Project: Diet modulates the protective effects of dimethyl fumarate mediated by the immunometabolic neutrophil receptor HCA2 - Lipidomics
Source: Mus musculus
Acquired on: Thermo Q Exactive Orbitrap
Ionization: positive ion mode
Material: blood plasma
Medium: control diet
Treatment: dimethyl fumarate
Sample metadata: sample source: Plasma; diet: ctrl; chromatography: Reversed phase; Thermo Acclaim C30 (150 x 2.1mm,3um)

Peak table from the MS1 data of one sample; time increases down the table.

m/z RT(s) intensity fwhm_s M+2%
844.6185 699 5.8e6 16 -
689.5128 699 4.8e6 13 -
846.6365 699 4.0e6 19 -
766.5369 699 3.9e6 13 -
684.5573 699 2.9e6 16 -
752.5607 699 2.5e6 16 -
884.6160 699 2.0e6 13 -
868.6196 699 6.3e5 13 -
773.5889 699 4.5e5 32 -
796.5845 702 6.9e6 23 -
982.6902 702 3.0e6 16 -
926.5872 702 2.5e6 20 -
1556.1653 702 2.5e6 13 -
766.5732 702 1.9e6 19 -
1501.1231 702 1.4e6 13 -
1601.1312 702 1.4e6 10 -
1580.1571 702 1.1e6 10 -
864.5732 702 1.1e6 26 -
1688.1801 702 9.0e5 16 74
1603.1494 702 7.9e5 13 -
874.5733 702 6.3e5 16 -
1226.8908 702 6.3e5 14 -
1261.3902 702 5.6e5 14 -
754.6159 702 5.3e5 35 -
821.5914 702 4.9e5 26 -
1219.3972 702 3.0e5 29 -
842.6026 706 6.1e6 20 -
1620.1932 706 5.5e6 20 80
1598.2108 706 5.1e6 14 48
1670.2106 706 3.6e6 14 62
1240.4033 706 2.9e6 14 -
1644.1923 706 2.1e6 20 -
1586.2217 706 1.9e6 10 -
1632.2337 706 1.9e6 14 71
1608.2079 706 1.8e6 17 -
1654.2147 706 1.7e6 17 83
1714.1972 706 1.5e6 14 58
1252.4034 706 1.1e6 17 -
1563.1554 706 1.1e6 14 52
829.6781 706 1.0e6 14 -
871.6651 706 9.6e5 29 -
802.5781 706 9.3e5 14 -
916.5998 706 9.1e5 32 -
1239.3979 706 8.4e5 14 -
1287.3995 706 7.8e5 10 -
824.1093 706 6.8e5 14 -
1616.1780 706 6.4e5 14 -
1636.2310 706 6.3e5 42 -
655.5657 706 4.5e5 14 -
1232.4010 706 4.4e5 20 -
1645.6932 706 4.2e5 17 -
1329.8768 706 3.6e5 17 -
1208.8947 706 3.3e5 23 -
797.6552 709 6.1e6 13 -
1588.1649 709 5.5e6 14 63
798.5423 709 3.6e6 17 -
850.5718 709 3.3e6 20 16
1610.1410 709 3.2e6 20 67
635.5406 709 2.3e6 14 -
835.0991 709 1.7e6 17 -
820.5223 709 1.7e6 17 -
970.5742 709 1.7e6 25 -
1274.9001 709 1.5e6 14 -
919.5755 709 1.5e6 23 -
819.6387 709 1.2e6 13 -
1646.7054 709 1.1e6 14 -
892.5584 709 1.0e6 28 -
1629.1943 709 9.4e5 20 -
1008.7063 709 8.8e5 13 -
1607.2185 709 8.6e5 20 -
888.5090 709 8.4e5 13 -
1221.3963 709 4.6e5 26 -
1231.4012 709 3.2e5 23 -
790.6118 713 7.3e6 21 11
1532.1999 713 1.4e6 16 48
1038.5609 713 8.2e5 32 -
1106.5501 713 4.6e5 32 -
1194.3902 713 3.8e5 15 -
984.5892 713 3.3e5 27 -
816.5881 716 4.4e6 21 -
613.5561 716 2.4e6 15 -
1580.1989 716 1.7e6 17 55
1554.1874 716 1.5e6 15 -
1558.2165 716 1.1e6 17 54
829.6044 716 6.9e5 15 -
1207.9016 716 6.2e5 9 -
866.6550 716 5.1e5 16 -
802.0985 716 2.6e5 14 -
856.5436 716 2.6e5 12 -
1052.5755 716 2.3e5 30 -
848.6522 719 1.4e6 19 -
810.5641 719 8.7e5 15 -
894.6358 719 3.8e5 15 -
639.5718 719 2.7e5 13 -
1012.5467 719 2.5e5 25 -
1500.9187 719 1.9e5 13 -
872.6532 722 2.5e6 16 17
771.6392 722 1.3e6 15 -
1468.8915 722 9.7e5 16 35
1659.2151 722 8.8e5 28 -
1485.9174 722 5.1e5 13 -
1637.2304 722 4.7e5 21 -
884.5741 722 4.4e5 19 -
1490.8726 722 4.2e5 12 40
1514.1881 722 3.7e5 13 -
840.5964 722 2.5e5 12 -
914.5868 725 3.1e6 15 -
754.5750 725 7.4e5 10 -
746.5517 725 5.5e5 13 -
982.5747 725 5.3e5 17 -
862.5743 725 5.0e5 14 -
1592.1957 725 4.0e5 14 -
747.5405 725 3.6e5 17 -
563.4656 725 3.4e5 14 -
1492.2035 725 2.7e5 10 -
1174.5390 725 2.3e5 19 -
826.5449 725 2.2e5 19 -
1080.5329 725 2.1e5 13 -
828.5918 725 2.1e5 12 -
883.6691 725 1.9e5 9 -
836.5749 727 1.8e6 19 -
827.6646 727 6.4e5 14 -
904.5594 727 6.1e5 14 24
804.5917 727 5.6e5 13 -
972.5444 727 3.8e5 16 -
828.5524 727 3.5e5 53 -
853.5669 727 2.4e5 25 -
854.5680 727 2.1e5 16 -
1040.5317 729 2.9e5 13 -
1385.0962 729 2.1e5 12 -
629.5517 731 4.8e5 15 -
686.5732 731 4.7e5 12 -
794.5731 731 4.1e5 11 -
669.5465 731 3.3e5 12 -
631.5665 731 2.1e5 22 -
848.5430 731 2.0e5 14 -
599.5043 731 1.9e5 12 -
800.5595 733 3.5e6 16 16
822.5406 733 2.3e6 13 -
639.4971 733 1.8e6 17 13
691.5288 733 1.4e6 12 12
702.5448 733 1.2e6 15 -
890.5275 733 1.0e6 13 -
770.5706 733 9.9e5 21 -
958.5148 733 7.6e5 13 -
634.5415 733 5.2e5 17 -
1026.5026 733 4.2e5 9 -
724.5269 733 2.7e5 12 -
1524.1745 733 2.6e5 20 -
1094.4915 733 2.5e5 9 -
792.5525 733 2.3e5 9 -
617.5145 733 2.1e5 14 -
637.5564 735 4.1e6 13 13
681.4861 735 9.0e5 14 -
589.5561 735 8.5e5 14 -
589.4809 735 4.8e5 16 -
1411.1134 735 4.4e5 10 -
1477.1224 735 3.4e5 9 39
1451.1073 735 3.0e5 13 -
1437.1261 735 2.3e5 13 -
822.6366 738 7.8e6 30 -
660.5573 738 3.0e6 14 12
844.6190 738 2.0e6 28 -
958.6904 738 1.4e6 14 22
643.5306 738 1.3e6 14 -
625.5200 738 8.2e5 14 -
728.5600 738 4.7e5 17 -
679.4310 738 3.6e5 13 -
339.2892 738 2.6e5 10 -
1564.1684 738 2.4e5 19 -
980.6723 738 2.2e5 10 -
770.6061 742 8.6e6 18 -
792.5887 742 1.5e6 18 -
1465.1217 742 9.6e5 12 -
696.5572 742 5.9e5 12 -
887.5947 742 4.1e5 23 -
1612.1613 742 2.5e5 17 -
1503.1382 742 2.2e5 14 -
774.5417 745 4.3e6 16 -
611.5399 745 2.1e6 16 -
774.9295 745 1.7e6 18 -
984.7056 745 1.6e6 13 23
1464.8940 745 1.3e6 16 78
1552.1709 745 1.3e6 13 47
1527.3706 745 1.2e6 16 -
1596.1333 745 1.1e6 13 -
1594.8558 745 7.7e5 18 42
1574.1499 745 7.4e5 12 -
1515.8773 745 7.3e5 16 -
2246.8325 745 6.7e5 9 -
864.5094 745 6.2e5 18 -
1279.8251 745 6.1e5 27 -
1174.7361 745 5.8e5 16 -
1548.1705 745 5.3e5 13 49
1590.1852 745 5.2e5 22 -
801.6974 745 4.9e5 16 -
1634.1440 745 4.0e5 13 -
605.5505 745 3.9e5 16 -
1520.8560 745 3.7e5 12 -
392.2919 745 3.6e5 16 -
